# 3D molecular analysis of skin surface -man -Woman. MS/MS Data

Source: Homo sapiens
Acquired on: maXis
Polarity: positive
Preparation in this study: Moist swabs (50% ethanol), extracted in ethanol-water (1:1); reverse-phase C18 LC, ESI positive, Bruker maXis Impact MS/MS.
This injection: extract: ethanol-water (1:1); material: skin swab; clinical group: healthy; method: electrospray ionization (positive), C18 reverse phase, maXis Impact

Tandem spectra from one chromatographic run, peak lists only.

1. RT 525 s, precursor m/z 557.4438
mz,intensity
557.4368,100
555.4349,8
555.2962,4
554.8840,9
554.3852,24
554.2280,4
553.8779,23
552.5660,4
509.9680,5
481.3737,5
442.9229,5
398.9609,4
307.2112,4
270.9730,4
257.1428,4
240.1638,4
133.0898,5
102.0901,4

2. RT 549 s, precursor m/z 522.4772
mz,intensity
520.4216,35
519.3733,27
508.6157,28
506.5341,25
505.5391,69
455.4044,24
407.0547,24
354.9999,26
317.9702,22
313.3645,100
255.3105,56
234.2344,22
233.2211,24
179.2268,26
151.1309,25
135.0307,23
129.0298,22
117.1132,25

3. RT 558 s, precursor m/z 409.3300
mz,intensity
407.3432,62
406.3276,100
406.0588,55
391.4674,57
381.1506,55
343.0286,72
339.0988,88
333.0050,87
322.0681,68
314.3064,63
295.7337,82
250.9005,55
245.1512,62
204.0641,85
192.8125,63
174.9485,62
135.0532,90
132.8222,55

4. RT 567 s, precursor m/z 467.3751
mz,intensity
467.3708,100
465.3696,7
465.2504,3
454.1348,3
399.0765,3
397.9998,3
382.3115,3
378.4028,3
315.0043,2
314.0760,3
290.9128,3
265.9593,3
261.0063,4
235.0073,3
227.1357,4
135.0071,2
124.8546,3
122.0771,3

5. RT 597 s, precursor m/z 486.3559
mz,intensity
486.3543,100
484.0279,17
483.2904,24
483.2652,16
415.9777,25
378.2631,29
362.9348,18
349.0082,16
319.1432,14
315.0040,20
289.0789,18
263.2197,27
258.0948,14
226.9465,19
216.9257,18
201.0778,18
174.0772,14
129.9901,26

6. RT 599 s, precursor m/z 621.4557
mz,intensity
621.4481,48
619.8992,33
619.7433,38
619.5128,31
619.4323,100
619.0818,28
618.9334,54
618.7452,33
618.5026,31
617.9197,38
617.4602,31
432.4057,31
380.7910,32
377.9109,28
351.2805,36
301.2854,30
264.1968,29
233.1831,31

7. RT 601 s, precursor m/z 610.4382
mz,intensity
610.4345,100
608.4318,22
608.3680,24
607.9705,19
607.4602,26
585.3561,32
561.9054,31
540.9735,39
509.2669,21
474.9284,17
471.9620,22
451.8342,19
437.2404,23
336.9267,26
272.9857,27
265.9681,23
226.9435,28
135.0023,63

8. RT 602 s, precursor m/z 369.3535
mz,intensity
369.3555,100
326.1071,21
325.3240,24
313.2864,41
310.3028,18
303.1020,25
301.8732,24
252.9602,22
232.2148,19
203.1859,22
185.1371,24
179.1795,25
175.1450,22
161.1272,25
159.1200,25
147.1164,30
105.0681,22
95.0848,22

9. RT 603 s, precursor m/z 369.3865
mz,intensity
369.3842,100
367.2851,3
367.1826,2
364.9545,3
353.3194,2
343.2468,2
325.3305,6
324.3278,14
294.7745,2
278.2656,2
269.2668,2
259.2480,2
230.1085,2
216.0090,3
175.1501,2
172.1864,3
165.1740,3
149.1291,2

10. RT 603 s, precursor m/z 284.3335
mz,intensity
265.2480,62
224.9391,100
201.9309,19
191.1755,65
185.9638,100
160.8366,54
141.0651,81

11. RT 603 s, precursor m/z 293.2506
mz,intensity
284.7201,8
237.1108,12
193.0347,10
172.1916,12
161.1358,10
160.1329,100
152.9718,11
122.9228,12
113.8806,10
96.1072,5
85.0685,11

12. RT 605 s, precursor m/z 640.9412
mz,intensity
639.4036,100
638.9022,40
638.7413,100
638.4144,45
623.0649,52
613.4202,47
610.4417,42
599.0529,49
576.8170,46
511.0428,40
505.9312,52
430.9091,41
355.2451,50
352.8858,40
255.2284,43
247.0379,43
190.9060,50
174.9448,39

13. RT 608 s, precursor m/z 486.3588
mz,intensity
483.2389,42
478.1685,49
420.8824,51
418.9329,59
353.2551,45
352.8924,62
349.9152,54
327.9920,51
304.1032,62
275.0013,42
270.9731,42
245.0580,58
226.9430,42
216.9222,49
188.7776,72
171.9902,42
150.0100,100
129.9852,55

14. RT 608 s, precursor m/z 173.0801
mz,intensity
173.0782,100
171.0803,15
130.9648,26
128.0612,19
125.1255,26
117.0970,24
116.0591,19
82.9703,23

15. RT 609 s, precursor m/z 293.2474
mz,intensity
293.2461,45
291.1664,13
290.8944,15
253.9571,7
226.9446,16
223.0885,14
161.1391,12
160.1324,100
158.9611,39
143.1236,12
142.1233,11
